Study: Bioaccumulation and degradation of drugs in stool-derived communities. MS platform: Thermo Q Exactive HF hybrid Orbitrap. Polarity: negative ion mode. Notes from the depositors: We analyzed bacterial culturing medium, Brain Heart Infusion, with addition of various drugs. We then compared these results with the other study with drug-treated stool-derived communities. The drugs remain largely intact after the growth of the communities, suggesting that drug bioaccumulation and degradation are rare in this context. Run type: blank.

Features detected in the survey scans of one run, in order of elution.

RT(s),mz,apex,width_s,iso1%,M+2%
148,325.8623,2.4e5,6,14,36
148,317.8304,2.1e5,3,-,-
148,170.8326,2.0e5,4,-,-
148,299.9192,1.8e5,5,-,-
148,255.8222,1.3e5,2,-,-
148,257.8192,1.2e5,3,-,-
148,279.8568,8.9e4,4,-,-
148,219.8451,8.4e4,3,-,-
148,317.8803,8.1e4,7,-,-
148,267.8481,6.7e4,3,-,-
148,237.8710,6.3e4,6,-,-
148,310.9021,6.1e4,8,-,-
148,221.8421,5.9e4,3,-,-
148,333.8958,5.6e4,7,-,-
148,264.8819,4.9e4,8,-,-
148,174.8283,4.4e4,3,-,-
148,265.0141,4.3e4,4,-,-
148,171.0068,4.2e4,6,-,-
148,202.9285,4.1e4,5,-,-
148,256.8879,3.4e4,4,-,-
148,393.8497,3.4e4,4,-,-
148,281.9141,3.4e4,5,-,-
148,281.8539,3.3e4,2,-,-
148,276.8789,3.1e4,2,-,-
148,239.8712,3.0e4,5,-,-
148,171.0657,2.9e4,7,-,-
148,164.0347,2.6e4,11,-,-
148,506.7722,2.5e4,3,-,-
148,290.8851,2.1e4,5,-,-
148,168.8357,1.4e5,4,-,-
148,271.8968,1.0e5,4,-,-
148,307.8962,7.7e4,7,-,-
148,296.9408,5.3e4,6,-,-
148,234.8720,4.9e4,6,-,-
148,236.8704,4.4e4,5,-,-
148,185.0063,4.1e4,8,-,-
148,102.9328,3.5e4,6,-,-
148,440.7950,3.4e4,8,-,-
148,242.8729,3.4e4,6,-,-
148,112.0032,3.2e4,15,-,-
149,146.9219,2.2e5,8,-,-
149,275.8877,2.1e5,4,-,-
149,171.9100,1.9e5,4,-,-
149,135.8940,1.5e5,3,-,-
149,372.8081,1.4e5,4,18,-
149,214.8795,1.2e5,3,-,-
149,148.9181,1.1e5,4,-,-
149,206.9055,1.1e5,4,-,-
149,172.8297,1.0e5,5,-,-
149,195.9129,8.6e4,3,-,-
149,199.8506,8.1e4,3,-,-
149,300.9120,7.4e4,5,-,-
149,224.9083,7.2e4,6,-,-
149,176.8946,5.7e4,3,-,-
149,89.9248,4.7e4,6,-,-
149,319.8271,4.6e4,3,-,-
149,453.8601,4.3e4,4,-,-
149,277.8285,3.9e4,3,-,-
149,486.8015,3.8e4,3,-,-
149,159.8918,3.6e4,3,-,-
149,233.9240,3.5e4,9,-,-
149,169.8336,3.2e4,2,-,-
149,201.9571,3.2e4,3,-,-
149,311.8336,2.7e4,3,-,-
149,294.8311,1.4e5,3,-,-
149,178.9027,1.0e5,5,-,-
149,119.9462,9.2e4,4,-,-
149,217.8537,8.1e4,3,-,-
149,351.8684,8.0e4,5,-,-
149,211.8851,6.4e4,3,-,-
149,143.9149,6.3e4,3,-,-
149,171.9464,4.9e4,4,-,-
149,214.8590,4.7e4,2,-,-
149,238.9126,4.4e4,3,-,-
149,137.8911,4.0e4,2,-,-
149,257.8566,3.6e4,3,-,-
149,490.7786,3.6e4,3,-,-
149,290.8941,3.5e4,3,-,-
149,259.9093,3.5e4,5,-,-
149,175.9080,3.5e4,4,-,-
149,76.9689,2.8e4,5,-,-
149,291.8957,2.6e4,2,-,-
149,111.0060,2.3e4,15,-,-
150,235.9260,2.2e5,22,-,-
150,285.9087,1.9e5,9,-,-
150,100.9135,1.6e5,6,-,-
150,115.8963,1.6e5,4,-,-
150,403.8786,1.2e5,5,-,-
150,90.9327,8.7e4,4,-,-
150,202.9968,7.3e4,2,-,-
150,275.8797,7.2e4,5,-,-
150,132.8995,4.8e4,3,-,-
150,242.9433,4.7e4,6,-,-
150,161.9130,4.3e4,2,-,-
150,115.9132,4.3e4,4,-,-
150,94.9242,3.1e4,4,-,-
150,176.8835,3.1e4,3,-,-
150,199.0220,3.0e4,5,-,-
150,172.9100,2.5e4,3,-,-
150,192.9110,2.0e5,4,-,-
150,174.9557,1.8e5,4,-,-
150,239.9030,1.6e5,11,-,-
150,201.9057,1.0e5,5,-,-
150,174.8866,8.4e4,5,-,-
150,240.9452,7.1e4,6,-,-
150,238.8699,6.0e4,5,-,-
150,472.8340,5.9e4,4,-,-
150,236.9527,5.1e4,5,-,-
150,308.9329,4.9e4,4,-,-
150,219.9627,4.6e4,8,-,-
150,61.9787,4.5e4,2,-,-
150,408.8577,4.4e4,5,-,-
150,121.9432,3.1e4,3,-,-
150,144.0295,2.6e4,10,-,-
150,156.0295,2.5e4,4,-,-
151,353.8963,5.4e4,3,-,-
151,197.9018,5.3e4,3,-,-
151,162.9305,3.6e4,4,-,-
151,474.8346,3.4e4,4,-,-
151,172.9617,3.1e4,2,-,-
151,256.8804,2.8e4,3,-,-
151,196.9465,2.8e4,9,-,-
151,270.0524,2.5e5,2,-,-
151,272.0528,1.0e5,2,-,-
151,340.0402,7.5e4,3,-,-
151,274.0481,6.3e4,1,-,-
151,316.8744,5.4e4,6,-,-
151,97.9304,4.5e4,14,-,-
151,256.9206,4.4e4,4,-,-
151,120.9217,3.3e4,3,-,-
151,119.0534,2.1e4,3,-,-
151,255.8805,1.1e5,5,-,-
151,104.9530,1.1e5,5,-,-
151,119.9235,1.0e5,5,-,-
151,264.9345,8.3e4,5,-,-
151,408.0277,6.8e4,2,-,-
151,476.0155,5.6e4,2,-,-
151,324.9079,4.2e4,10,-,-
151,83.9298,4.1e4,10,-,-
151,375.8780,4.1e4,3,-,-
151,124.1211,4.0e4,4,-,-
151,244.8487,3.5e4,4,-,-
151,187.0220,3.3e4,4,-,-
151,152.9998,3.3e4,3,-,-
151,246.9450,3.1e4,3,-,-
152,172.0974,6.6e4,9,-,-
152,238.8356,5.9e4,4,-,-
152,84.9377,5.2e4,5,-,-
152,306.8233,5.0e4,7,-,-
152,322.9138,4.6e4,6,-,-
152,240.9285,4.6e4,4,-,-
152,130.9282,4.4e4,8,-,-
152,392.8956,4.3e4,6,-,-
152,156.9748,3.6e4,7,-,-
152,333.8584,3.4e4,2,-,-
152,73.0285,3.0e4,7,-,-
152,157.0500,2.6e4,2,-,-
152,252.9034,2.1e5,15,-,-
152,306.9192,1.6e5,4,-,-
152,238.9316,1.5e5,3,-,-
152,400.9093,1.1e5,3,-,-
152,468.8968,1.1e5,3,-,-
152,374.9067,9.3e4,4,-,-
152,333.9382,7.6e4,4,-,-
152,84.0082,4.9e4,16,-,-
152,314.9324,4.1e4,4,-,-
152,62.2406,3.5e4,4,-,-
153,312.8364,2.2e5,6,-,-
153,410.8605,1.8e5,4,-,-
153,462.8786,1.7e5,4,-,-
153,128.9277,1.4e5,4,-,-
153,129.0378,1.4e5,15,-,-
153,478.8482,1.3e5,3,-,-
153,332.9222,1.2e5,4,-,-
153,388.8786,1.0e5,4,-,-
153,84.9898,6.6e4,6,-,-
153,89.9401,4.8e4,10,-,-
153,456.8659,3.7e4,4,-,-
153,91.9383,3.5e4,5,-,-
153,443.8656,3.5e4,4,-,-
153,184.0069,3.5e4,13,-,-
153,114.9353,3.5e4,3,-,-
153,159.0850,2.9e4,8,-,-
153,112.6481,2.5e4,6,-,-
153,464.8788,1.5e5,4,-,-
153,398.8864,1.3e5,4,-,-
153,330.8991,1.2e5,8,-,-
153,598.8535,1.0e5,3,-,-
153,174.9257,1.0e5,23,-,-
153,274.8851,8.2e4,3,-,-
153,442.8943,8.1e4,4,-,-
153,536.8845,6.1e4,3,-,-
153,604.8721,5.7e4,2,-,-
153,578.8692,5.7e4,3,-,-
153,185.9156,5.5e4,7,-,-
153,142.9955,5.2e4,3,-,-
153,209.1219,5.1e4,3,-,-
153,666.8416,5.0e4,3,-,-
153,401.9256,4.9e4,4,-,-
153,196.0223,4.4e4,5,-,-
153,371.9010,4.2e4,3,-,-
153,348.8856,3.7e4,4,-,-
153,62.2398,3.7e4,4,-,-
153,646.8572,3.4e4,3,-,-
153,534.8623,3.2e4,3,-,-
153,79.2366,3.2e4,2,-,-
153,126.0301,3.0e4,13,-,-
153,158.0453,2.6e4,11,-,-
153,173.8845,2.1e4,4,-,-
154,656.8860,2.5e5,3,-,-
154,75.0078,2.2e5,22,-,-
154,724.8740,1.6e5,2,-,-
154,532.8668,9.9e4,4,-,-
154,466.8741,6.4e4,4,-,-
154,95.9752,5.9e4,4,-,-
154,792.8616,5.8e4,2,-,-
154,614.8231,5.2e4,3,-,-
154,668.8421,4.8e4,2,-,-
154,682.8112,3.5e4,2,-,-
154,79.2378,3.4e4,2,-,-
154,243.1713,3.1e4,8,-,-
154,157.0693,3.1e4,4,-,-
154,131.0534,2.9e4,3,-,-
154,112.0032,2.8e4,11,-,-
154,530.8659,1.2e5,4,-,-
154,91.0193,8.7e4,6,-,-
154,546.8362,8.6e4,4,-,-
154,133.9228,7.3e4,9,-,-
154,600.8542,6.7e4,4,-,-
154,86.9855,5.8e4,3,-,-
154,265.9506,5.0e4,5,-,-
154,128.0612,4.0e4,11,-,-
154,386.8615,3.9e4,8,-,-
154,390.9016,3.7e4,4,-,-
154,186.0766,2.3e4,4,-,-
154,105.0185,7.2e4,9,-,-
154,261.9785,5.7e4,2,-,-
154,278.9814,5.6e4,2,-,-
154,291.9665,4.7e4,2,-,-
154,175.9240,3.7e4,12,-,-
154,71.0129,2.2e4,4,-,-
154,127.0392,2.2e4,3,-,-
155,368.9618,1.3e5,2,-,-
155,225.0614,8.7e4,4,-,-
155,436.9491,7.4e4,2,-,-
155,293.0493,6.9e4,3,-,-
155,223.9785,4.1e4,2,-,-
155,374.8107,3.3e4,3,-,-
155,127.9411,2.8e4,5,-,-
155,149.0238,2.2e4,3,-,-
155,232.9865,2.1e5,2,-,-
155,300.9743,1.7e5,2,-,-
155,155.9907,6.6e4,4,-,-
155,313.8365,5.5e4,6,-,-
155,257.8464,4.7e4,7,-,-
155,359.9539,4.5e4,3,-,-
155,310.9306,4.1e4,8,-,-
155,234.1579,3.5e4,3,-,-
155,310.8419,3.2e4,5,-,-
155,542.8210,2.9e4,6,-,-
155,164.9987,1.1e5,2,-,-
155,378.9174,5.7e4,2,-,-
155,130.9357,5.1e4,6,-,-
155,392.8219,2.4e4,5,-,-
156,100.9148,1.8e5,3,-,-
156,115.8979,1.4e5,3,-,-
156,200.8584,1.2e5,3,-,-
156,130.9915,9.1e4,3,-,-
156,280.8984,8.9e4,5,-,-
156,244.8486,5.8e4,3,-,-
156,380.9172,4.3e4,2,-,-
156,354.8288,4.0e4,4,-,-
156,101.9405,4.0e4,11,-,-
156,241.9134,3.9e4,3,-,-
156,165.8939,3.6e4,4,-,-
156,422.8163,3.3e4,6,-,-
156,312.9290,2.8e4,4,-,-
156,92.9280,2.8e4,4,-,-
156,194.9553,2.5e4,9,-,-
156,145.9301,2.3e4,2,-,-
156,256.8463,1.6e5,10,-,-
156,199.8506,1.1e5,8,-,-
156,135.8940,1.0e5,14,-,-
156,171.9311,5.3e4,11,-,-
156,286.8412,4.9e4,5,-,-
156,137.8911,3.7e4,12,-,-
156,174.8634,3.6e4,4,-,-
156,124.9542,2.6e4,4,-,-
156,254.8522,2.6e4,4,-,-
156,256.9206,2.5e4,4,-,-
157,201.9057,1.7e5,20,-,-
157,262.9118,8.7e4,11,-,-
157,129.0185,7.3e4,7,-,-
157,474.8340,5.2e4,4,-,-
157,210.9160,3.2e4,3,-,-
157,200.8508,2.4e4,11,-,-
157,301.0117,2.3e4,3,-,-
157,103.9362,2.3e4,3,-,-
157,356.8241,2.2e4,3,-,-
157,132.8995,5.8e4,7,-,-
157,332.8464,3.9e4,4,-,-
157,89.9248,3.6e4,9,-,-
157,143.0343,3.2e4,14,-,-
157,214.8591,2.8e4,4,-,-
157,85.9456,2.6e4,15,-,-
157,340.8575,2.3e4,3,-,-
157,342.8550,2.2e4,3,-,-
157,117.9513,2.1e4,6,-,-
158,194.9238,1.4e5,12,-,-
158,132.8671,8.5e4,14,-,-
158,147.9263,6.9e4,26,-,-
158,229.9008,6.2e4,5,-,-
158,91.0050,4.7e4,4,-,-
158,408.8235,4.5e4,3,-,-
158,148.9383,4.3e4,12,-,-
158,209.9186,3.9e4,3,-,-
158,388.8418,3.8e4,3,-,-
158,136.8622,3.7e4,3,-,-
158,325.8622,3.3e4,12,-,-
158,410.8227,3.1e4,3,-,-
158,372.8083,2.8e4,3,-,-
158,117.9307,2.8e4,5,-,-
158,406.8470,2.6e4,3,-,-
158,190.8800,2.2e4,3,-,-
158,214.9099,2.1e4,3,-,-
158,260.9163,1.9e5,11,-,-
158,174.8866,7.9e4,13,-,-
158,294.8310,6.1e4,13,-,-
158,325.8441,4.8e4,12,-,-
158,218.8532,4.7e4,4,-,-
158,144.9426,4.6e4,12,-,-
158,284.8413,4.3e4,10,-,-
158,338.8590,3.8e4,3,-,-
158,318.8742,3.6e4,4,-,-
158,472.8342,3.6e4,3,-,-
158,176.8838,3.5e4,4,-,-
158,476.8316,2.5e4,2,-,-
158,163.8968,9.6e4,5,-,-
158,140.9852,7.6e4,3,-,-
158,191.9316,3.8e4,12,-,-
158,207.9309,3.7e4,6,-,-
158,303.8961,3.7e4,11,-,-
158,108.9348,3.1e4,14,-,-
158,351.8677,3.1e4,3,-,-
158,240.9288,2.3e4,3,-,-
159,142.9809,6.4e4,4,-,-
159,213.9106,4.6e4,7,-,-
159,119.9067,4.3e4,14,-,-
159,185.9107,2.6e4,7,-,-
159,227.1400,2.1e4,5,-,-
159,271.0213,2.1e4,5,-,-
159,306.9774,9.4e4,4,-,-
159,374.9651,7.8e4,3,-,-
159,159.9385,7.0e4,18,-,-
159,192.9839,4.7e4,3,-,-
159,202.9286,4.6e4,6,-,-
159,308.9730,3.5e4,3,-,-
159,215.0325,2.5e4,3,-,-
159,135.0097,2.1e4,3,-,-
160,160.9349,2.1e5,20,-,-
160,269.9698,1.8e5,2,-,-
160,190.9837,1.8e5,2,-,-
160,233.9298,1.7e5,3,-,-
160,372.9644,1.7e5,3,-,-
160,287.0465,1.6e5,2,-,-
160,421.0263,1.5e5,2,-,-
160,140.9853,1.4e5,14,-,-
160,188.9411,1.4e5,2,-,-
160,147.0291,1.1e5,2,-,-
160,355.0337,1.1e5,2,-,-
160,286.9510,1.0e5,5,-,-
160,186.9334,9.9e4,3,-,-
160,144.9911,9.8e4,17,-,-
160,226.9605,9.6e4,2,-,-
160,157.9306,9.0e4,3,-,-
160,159.0460,8.8e4,2,-,-
160,185.9468,8.4e4,2,-,-
160,240.9852,7.2e4,3,-,-
160,202.9970,7.1e4,3,-,-
160,133.0133,7.1e4,2,-,-
160,254.9264,6.6e4,10,-,-
160,185.0062,6.3e4,3,-,-
160,423.0216,6.0e4,2,-,-
160,146.9937,5.8e4,2,-,-
160,217.0126,5.7e4,2,-,-
160,240.8707,5.4e4,5,-,-
160,149.0069,5.4e4,3,-,-
160,92.9948,4.7e4,6,-,-
160,323.0139,4.0e4,5,-,-
160,179.9721,3.9e4,2,-,-
160,237.8710,3.6e4,16,-,-
160,235.9533,3.5e4,4,-,-
160,253.9796,3.4e4,2,-,-
160,226.9946,3.4e4,10,-,-
160,264.9150,3.3e4,3,-,-
160,321.0181,3.3e4,8,-,-
160,257.0056,3.3e4,8,-,-
160,188.9975,3.1e4,12,-,-
160,157.0110,3.1e4,7,-,-
160,179.9182,3.0e4,2,-,-
